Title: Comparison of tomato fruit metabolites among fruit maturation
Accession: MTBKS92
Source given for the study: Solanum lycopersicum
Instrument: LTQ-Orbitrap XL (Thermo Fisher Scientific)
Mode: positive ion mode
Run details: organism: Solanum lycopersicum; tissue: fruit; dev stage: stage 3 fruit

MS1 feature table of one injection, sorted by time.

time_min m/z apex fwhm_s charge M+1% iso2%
61.11 163.148 3.6e4 25 - - -
61.13 390.313 1.1e5 27 1 31 32
61.13 282.294 5.9e4 22 - - -
61.13 352.321 5.3e4 39 - - -
61.13 121.101 4.2e4 44 - - -
61.16 282.284 2.2e5 24 - - -
61.16 563.551 1.6e5 17 1 42 -
61.16 135.117 5.0e4 17 - - -
61.16 109.101 4.5e4 46 - - -
61.16 177.164 3.5e4 20 - - -
61.19 199.175 5.4e4 22 - - -
61.19 123.117 4.2e4 22 - - -
61.19 137.133 3.8e4 24 - - -
61.21 181.130 3.5e4 22 - - -
61.21 139.112 3.5e4 22 - - -
61.24 282.274 1.6e5 24 1 26 -
61.24 282.287 1.4e5 11 1 18 -
61.24 282.272 9.6e4 12 - - -
61.26 327.057 5.6e4 19 - - -
61.26 283.287 5.1e4 12 - - -
61.26 149.133 4.8e4 22 - - -
61.26 578.167 4.2e4 14 - - -
61.26 382.204 4.1e4 20 - - -
61.29 190.058 3.5e4 51 - - -
61.40 327.069 3.6e4 11 - - -
61.59 327.049 4.3e4 11 - - -
61.63 199.177 4.9e4 26 - - -
61.63 578.236 3.9e4 7 - - -
61.78 199.179 4.8e4 57 - - -
61.82 372.347 5.4e4 21 - - -
61.82 327.057 4.4e4 37 - - -
62.00 270.279 1.8e5 22 1 17 -
62.09 199.180 5.5e4 46 - - -
62.15 195.088 1.3e5 339 - - -
62.30 247.242 4.2e4 25 - - -
62.30 466.374 3.5e4 38 - - -
62.33 265.253 6.5e4 27 - - -
62.36 327.074 3.9e4 9 - - -
62.54 515.421 5.9e4 19 1 46 -
62.57 327.076 5.0e4 9 - - -
62.76 199.180 6.6e4 21 - - -
62.79 238.071 9.1e4 2191 - - -
62.79 381.336 3.8e4 11 - - -
62.79 422.348 3.4e4 36 - - -
62.83 578.240 3.5e4 33 - - -
62.86 327.066 4.0e4 15 - - -
62.89 199.182 8.3e4 17 - - -
62.92 327.070 4.0e4 39 - - -
63.05 199.178 8.3e4 21 - - -
63.05 235.175 4.6e4 27 - - -
63.08 230.102 2.2e5 1808 - - -
63.08 336.326 9.1e4 37 - - -
63.21 786.492 1.1e5 19 1 41 13
63.24 327.065 5.0e4 12 - - -
63.34 327.081 4.2e4 12 - - -
63.37 235.169 3.6e4 8 - - -
63.43 818.413 4.3e4 23 - - -
63.47 235.176 5.4e4 29 - - -
63.53 199.174 3.7e4 27 - - -
63.56 235.171 3.5e4 17 - - -
63.69 600.417 5.6e4 21 1 40 -
63.72 235.177 6.8e4 17 - - -
63.76 235.184 8.7e4 31 - - -
63.79 578.208 3.9e4 27 - - -
63.85 327.080 3.8e4 15 - - -
64.01 199.177 7.0e4 23 - - -
64.01 327.066 5.1e4 19 - - -
64.01 578.439 3.9e4 17 - - -
64.08 204.087 4.3e4 164 - - -
64.11 540.612 4.8e4 25 - - -
64.14 327.061 3.7e4 12 - - -
64.17 235.176 5.5e4 54 - - -
64.21 235.185 9.7e4 17 - - -
64.30 199.180 7.9e4 35 - - -
64.30 104.107 4.3e4 40 - - -
64.33 327.065 4.7e4 12 - - -
64.49 235.184 1.0e5 15 - - -
64.53 540.947 4.2e4 12 - - -
64.65 327.042 4.3e4 19 - - -
64.72 535.271 3.5e4 41 - - -
64.75 199.177 5.7e4 12 - - -
64.75 578.403 3.6e4 14 - - -
64.78 235.176 7.7e4 12 - - -
64.78 235.185 7.0e4 23 - - -
64.98 235.187 5.9e4 17 - - -
64.98 578.225 4.1e4 35 - - -
64.98 578.282 4.0e4 23 - - -
64.98 578.173 3.4e4 12 - - -
65.01 199.180 9.0e4 29 - - -
65.01 327.046 6.5e4 29 - - -
65.30 236.178 5.4e4 41 - - -
65.36 371.101 1.6e5 18 1 23 15
65.36 235.175 6.1e4 37 - - -
65.40 554.176 1.1e5 18 1 34 26
65.46 593.276 5.5e4 18 1 39 -
65.46 537.149 5.4e4 19 - - -
65.46 199.176 4.7e4 8 - - -
65.49 513.405 2.4e5 29 1 32 -
65.49 495.394 5.3e4 21 1 28 -
65.66 327.029 5.6e4 15 - - -
65.69 199.179 7.9e4 12 - - -
65.69 578.099 3.8e4 12 - - -
65.75 578.236 3.6e4 31 - - -
65.91 235.187 5.1e4 16 - - -
65.95 235.185 8.8e4 12 - - -
65.95 235.175 7.6e4 8 - - -
66.11 199.180 6.2e4 12 - - -
66.11 327.038 4.7e4 6 - - -
66.14 762.492 8.7e4 19 1 40 -
66.24 235.175 6.0e4 45 - - -
66.33 540.947 4.5e4 15 - - -
66.33 818.914 4.3e4 15 - - -
66.40 327.041 5.3e4 17 - - -
66.43 199.179 6.2e4 31 - - -
66.46 578.162 3.8e4 11 - - -
66.49 578.099 3.8e4 26 - - -
66.56 876.604 5.7e4 20 1 56 -
66.56 828.539 4.5e4 22 1 56 -
66.65 127.039 1.4e5 363 - - -
66.65 199.176 5.1e4 20 - - -
66.65 578.174 3.7e4 16 - - -
66.74 578.030 3.5e4 33 - - -
66.77 327.067 3.7e4 16 - - -
66.92 534.937 5.5e4 9 - - -
66.95 811.418 8.5e4 248 - - -
66.98 244.191 6.7e4 19 - - -
66.98 228.196 6.0e4 22 - - -
67.01 199.173 4.6e4 11 - - -
67.04 235.174 4.9e4 26 - - -
67.07 235.175 7.4e4 21 - - -
67.14 327.071 3.9e4 28 - - -
67.17 199.179 6.2e4 21 - - -
67.17 327.061 4.6e4 39 - - -
67.24 327.051 4.7e4 10 - - -
67.24 269.138 3.6e4 17 - - -
67.27 611.287 1.1e5 2110 1 16 -
67.27 578.199 3.5e4 12 - - -
67.37 327.039 4.5e4 25 - - -
67.40 199.182 6.4e4 12 - - -
67.40 327.061 5.5e4 17 - - -
67.40 578.241 3.8e4 16 - - -
67.40 578.307 3.6e4 23 - - -
67.43 212.092 5.8e4 214 - - -
67.43 578.006 4.0e4 12 3 90 -
67.46 577.958 4.0e4 14 - - -
67.53 384.347 6.3e4 23 1 34 -
67.56 625.275 7.3e4 2116 - - -
67.56 199.185 4.9e4 8 - - -
67.59 235.185 7.0e4 8 - - -
67.59 235.187 5.0e4 27 - - -
67.59 395.367 4.5e4 25 - - -
67.62 338.342 6.2e4 31 - - -
67.72 199.180 6.9e4 39 - - -
67.75 310.310 2.4e5 21 1 21 -
67.88 199.180 6.0e4 19 - - -
67.91 195.088 9.3e4 72 - - -
67.91 577.975 3.7e4 19 - - -
67.98 540.612 8.0e4 14 - - -
68.01 578.111 3.6e4 16 - - -
68.01 578.075 3.5e4 14 - - -
68.04 235.174 4.0e4 12 - - -
68.14 199.180 8.0e4 14 - - -
68.17 147.031 6.8e4 1085 - - -
68.21 235.185 9.4e4 49 - - -
68.27 195.088 8.8e4 56 - - -
68.27 199.184 5.3e4 16 - - -
68.40 327.048 4.5e4 12 - - -
68.66 578.354 3.8e4 12 - - -
68.76 327.040 4.6e4 14 - - -
68.76 199.183 4.4e4 12 - - -
68.82 578.398 3.8e4 6 - - -
68.89 327.049 4.3e4 10 - - -
68.89 310.310 3.5e4 21 - - -
69.02 235.176 6.5e4 45 - - -
69.08 383.367 5.9e4 23 - - -
69.08 327.043 5.1e4 14 - - -
69.18 578.221 3.5e4 18 - - -
69.21 535.271 4.6e4 27 - - -
69.24 199.182 7.1e4 39 - - -
69.24 712.536 6.1e4 21 1 54 -
69.28 327.044 4.4e4 12 - - -
69.44 235.176 5.9e4 29 - - -
69.44 600.418 3.6e4 21 - - -
69.50 336.326 8.2e4 21 - - -
69.50 199.181 6.2e4 37 - - -
69.50 137.096 4.7e4 772 - - -
69.53 327.044 4.5e4 6 - - -
69.63 327.057 4.2e4 10 - - -
69.63 578.444 3.9e4 16 - - -
69.76 570.509 4.5e4 17 - - -
69.80 195.088 8.5e4 54 - - -
69.80 488.271 4.2e4 21 2 74 -
69.86 775.536 1.2e5 17 1 51 17
69.86 757.525 1.1e5 17 1 40 -
69.86 595.472 5.8e4 21 1 45 -
69.86 106.069 5.6e4 17 - - -
69.86 335.258 4.3e4 21 - - -
69.86 937.588 3.5e4 17 - - -
69.89 959.570 4.0e4 21 1 50 -
69.92 700.536 3.9e4 19 - - -
69.95 327.057 4.2e4 13 - - -
70.05 327.066 3.9e4 20 - - -
70.12 199.180 5.7e4 10 - - -
70.22 395.367 5.0e4 27 1 35 -
70.25 235.185 1.2e5 10 - - -
70.25 195.088 8.4e4 35 - - -
70.25 327.069 5.7e4 24 - - -
70.25 378.045 3.5e4 20 - - -
70.35 199.181 7.6e4 27 - - -
70.38 804.539 3.8e4 19 1 37 -
70.51 199.182 5.8e4 39 - - -
70.54 327.050 4.1e4 12 - - -
70.54 235.186 4.1e4 19 - - -
70.57 235.175 5.8e4 14 - - -
70.73 578.375 3.5e4 14 - - -
70.77 541.436 4.0e4 33 1 56 -
70.96 534.937 4.8e4 23 - - -
71.03 195.088 8.8e4 60 - - -
71.03 199.184 5.8e4 16 - - -
71.06 235.175 4.4e4 12 - - -
71.16 327.064 3.6e4 23 - - -
71.19 235.176 5.7e4 8 - - -
71.22 199.187 5.9e4 35 - - -
71.22 589.410 3.5e4 18 - - -
71.22 578.499 3.5e4 41 - - -
71.22 578.532 3.5e4 33 - - -
71.26 327.069 3.6e4 10 - - -
71.29 811.418 9.5e4 92 - - -
71.32 235.176 6.1e4 10 - - -
71.32 336.202 3.8e4 181 - - -
71.35 628.195 1.1e5 16 1 41 28
71.35 235.185 1.1e5 8 - - -
71.48 327.082 4.1e4 21 - - -
71.55 534.937 5.8e4 10 3 74 -
71.65 195.088 8.2e4 67 - - -
71.65 309.988 3.6e4 12 - - -
71.71 199.183 5.3e4 16 - - -
71.77 235.187 4.6e4 29 - - -
71.77 327.074 3.9e4 19 - - -
71.81 578.317 3.8e4 21 - - -
71.81 808.549 3.6e4 23 - - -
71.94 397.383 7.6e4 39 1 33 -
71.94 327.069 4.9e4 21 - - -
71.97 235.172 3.5e4 21 - - -
72.00 716.567 7.3e4 18 1 47 -
72.03 327.061 4.4e4 22 - - -
72.23 716.551 5.3e4 10 1 39 -
72.23 327.068 4.0e4 16 - - -
72.36 199.187 5.3e4 33 - - -
72.49 327.087 4.0e4 20 - - -
72.56 235.187 3.9e4 35 - - -
72.56 327.076 3.7e4 31 - - -
72.62 534.488 7.8e4 20 1 32 -
72.62 235.175 7.0e4 16 - - -
72.62 736.533 5.5e4 26 1 49 -
72.62 714.521 3.8e4 14 - - -
72.62 714.576 3.4e4 18 - - -
72.66 810.415 2.6e5 49 - - -
72.66 552.499 1.5e5 20 1 37 -
72.66 376.753 7.1e4 20 2 51 -
72.66 540.612 6.8e4 37 3 76 -
72.66 764.531 6.3e4 18 1 45 -
72.66 545.944 4.2e4 14 - - -
72.66 368.764 3.9e4 18 2 52 -
72.66 585.451 3.4e4 20 1 40 -
72.75 199.187 5.5e4 10 - - -
72.79 235.176 6.1e4 39 - - -
72.95 615.498 1.8e5 20 1 43 -
72.95 199.191 4.8e4 31 - - -
72.98 956.631 2.4e5 22 1 57 17
73.08 199.190 6.2e4 12 - - -
73.21 327.072 4.1e4 8 - - -
73.25 552.499 4.3e4 22 - - -
73.28 698.548 5.1e4 22 - - -
73.31 327.064 3.6e4 12 - - -
73.38 279.159 4.5e4 25 - - -
73.41 391.284 2.9e5 31 1 27 -
73.41 261.148 3.9e4 20 - - -
73.47 149.023 6.4e4 33 - - -
73.47 327.080 3.7e4 18 - - -
73.51 235.176 5.8e4 43 - - -
73.54 312.326 8.3e4 19 1 21 -
73.54 199.193 6.4e4 18 - - -
73.54 235.170 5.2e4 12 - - -
73.60 327.070 3.5e4 23 - - -
73.82 327.079 5.1e4 8 - - -
73.85 686.475 5.0e4 21 1 37 -
73.99 199.195 5.8e4 26 - - -
74.01 327.059 6.3e4 17 - - -
74.04 338.350 9.3e4 19 1 37 21
74.06 338.331 1.1e5 20 - - -
74.06 327.046 5.2e4 13 - - -
74.06 578.317 4.0e4 16 - - -
74.06 190.067 3.4e4 42 - - -
74.09 303.305 1.6e5 19 1 17 -
74.09 199.197 7.0e4 9 - - -
74.09 578.233 4.5e4 9 - - -
74.09 190.047 4.2e4 30 - - -
74.09 190.056 4.0e4 41 - - -
74.09 190.072 4.0e4 41 - - -
74.09 190.051 3.9e4 37 - - -
74.09 190.075 3.7e4 35 - - -
74.09 190.043 3.6e4 41 - - -
74.09 190.063 3.6e4 42 - - -
74.09 190.040 3.5e4 37 - - -
74.09 190.079 3.5e4 39 - - -
74.09 190.060 3.4e4 42 - - -
74.12 321.315 2.8e5 22 1 25 -
74.12 338.326 6.7e4 19 - - -
74.12 338.359 4.9e4 22 - - -
74.12 422.294 4.4e4 25 - - -
74.12 338.323 4.2e4 24 - - -
74.12 327.053 4.1e4 9 - - -
74.12 578.438 3.5e4 11 - - -
74.14 675.676 2.2e5 19 1 49 10
74.14 338.319 4.5e4 14 - - -
74.14 338.363 4.1e4 13 - - -
74.19 199.199 5.7e4 19 - - -
74.25 235.185 6.6e4 24 - - -
74.25 235.175 6.5e4 43 - - -
74.25 327.063 4.2e4 6 - - -
74.27 235.175 6.6e4 9 - - -
74.27 235.187 5.9e4 22 - - -
74.33 327.073 4.1e4 8 - - -
74.57 578.097 3.8e4 11 - - -
74.60 195.088 6.1e4 118 - - -
74.63 327.083 3.8e4 12 - - -
74.66 327.069 3.6e4 19 - - -
74.73 199.199 5.3e4 10 - - -
74.86 235.176 5.7e4 12 - - -
75.02 818.914 3.5e4 44 - - -
75.17 199.197 5.6e4 36 - - -
75.27 540.612 6.9e4 13 - - -
75.43 235.176 7.2e4 117 - - -
75.46 327.089 3.8e4 12 - - -
75.50 698.556 9.5e4 25 1 48 13
75.56 130.050 1.4e5 196 - - -
75.56 235.186 8.2e4 79 1 22 -
75.56 199.196 6.1e4 8 - - -
75.59 195.088 6.9e4 81 - - -
75.62 540.947 5.9e4 48 - - -
75.62 534.937 5.4e4 24 - - -
75.72 235.174 6.2e4 74 - - -
75.72 235.187 5.3e4 77 - - -
75.79 235.170 4.4e4 14 - - -
75.79 235.190 3.9e4 29 - - -
75.79 327.097 3.6e4 16 - - -
75.85 716.567 1.1e5 22 1 35 13
75.89 327.108 3.9e4 30 - - -
76.02 753.551 8.1e4 18 1 40 -
76.06 335.258 4.9e4 22 1 25 -
76.06 313.274 4.4e4 22 1 22 -
76.06 573.488 4.3e4 22 1 49 -
76.06 103.626 4.0e4 20 - - -
76.12 958.646 1.3e5 18 1 64 20
76.12 617.514 7.2e4 21 - - -
76.12 465.430 3.5e4 14 - - -
76.15 235.176 5.1e4 20 - - -
76.15 327.092 4.1e4 21 - - -
76.15 782.569 3.9e4 60 1 57 -
76.22 199.197 4.5e4 57 - - -
76.45 327.119 4.6e4 16 - - -
76.45 741.516 3.8e4 21 - - -
76.56 702.214 9.4e4 16 1 50 31
76.56 199.199 5.1e4 14 - - -
76.56 235.174 4.8e4 14 - - -
76.59 797.517 9.5e4 24 1 58 15
76.62 757.525 1.6e5 18 1 58 13
76.62 775.536 1.2e5 18 1 49 13
76.62 595.472 9.2e4 18 1 41 -
76.62 407.245 6.0e4 15 2 63 -
76.65 335.258 9.3e4 16 1 19 -
76.65 399.256 4.2e4 11 2 44 -
76.88 235.173 4.2e4 10 - - -
76.91 551.425 2.5e5 17 1 36 8
76.91 327.113 4.2e4 35 - - -
76.91 578.204 3.4e4 10 - - -
77.00 199.199 4.2e4 31 - - -
77.04 195.088 5.1e4 197 - - -
77.07 199.198 6.6e4 8 - - -
77.16 199.201 4.8e4 37 - - -
77.23 700.491 4.4e4 29 1 43 -
77.33 327.101 5.1e4 19 - - -
77.49 199.202 5.0e4 8 - - -
77.65 235.175 7.5e4 21 - - -
77.72 111.020 5.4e4 47 - - -
77.75 760.587 5.8e4 99 1 59 -
77.94 199.196 4.1e4 12 - - -
77.98 688.491 1.3e5 23 1 41 7
78.17 540.947 4.3e4 23 - - -
78.24 199.200 4.4e4 20 - - -
78.24 327.106 4.1e4 8 - - -
78.27 235.175 7.1e4 18 - - -
78.40 199.202 4.8e4 27 - - -
78.43 768.562 3.6e4 16 1 33 -
78.46 327.094 3.7e4 29 - - -
78.66 235.186 1.0e5 14 - - -
78.66 235.175 9.8e4 12 - - -
78.66 199.203 5.6e4 6 - - -
78.86 235.184 1.0e5 22 - - -
